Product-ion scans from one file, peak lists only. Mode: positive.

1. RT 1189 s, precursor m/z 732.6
547.4 6
644.8 1
645.5 1
663.3 100
664.4 39
671.5 6
673.5 19
713.6 13
714.4 6
715.5 1

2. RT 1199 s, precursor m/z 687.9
329.3 15
331.2 8
415.4 4
503.3 22
551.3 9
587.5 4
625.7 12
627.7 34
628.5 29
629.5 63
630.6 15
640.3 4
641.5 9
642.2 4
643.4 18
655.5 13
668.5 23
669.5 100
670.7 24

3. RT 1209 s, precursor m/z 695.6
525.4 22
526.4 52
634.4 12
635.5 19
636.5 6
637.5 6
663.4 100
664.4 56
676.6 12
677.5 45

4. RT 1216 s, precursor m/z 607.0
301.2 5
329.3 7
437.3 100
438.3 23
517.5 2
545.5 20
546.4 5
547.5 33
549.5 12
551.4 12
561.4 11
587.5 29
588.4 15
589.4 24

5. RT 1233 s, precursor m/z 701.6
641.6 34
642.6 27
643.6 45
644.5 3
655.6 7
657.5 11
682.7 21
683.5 100
684.5 24

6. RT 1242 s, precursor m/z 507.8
171.0 4
243.1 25
259.1 4
287.1 2
335.2 6
358.3 2
381.3 100
382.2 14
419.3 8
421.3 37
422.4 6
435.4 4
439.3 12
447.3 23
448.4 22
449.3 45
450.4 15
461.4 6
463.4 19
488.4 15
489.4 54
490.4 22

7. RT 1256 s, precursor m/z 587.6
419.4 4
499.5 19
527.5 34
529.4 95
530.4 27
541.4 14
542.5 15
543.5 12
568.5 22
569.5 100
570.5 34

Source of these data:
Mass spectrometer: LTQ FT
Run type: blank
Method: nanoDESI, m/z 500-2000
Data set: Microbial Sea Water Aerosol Wafer Collection NanoDESI-MS (CAICE)
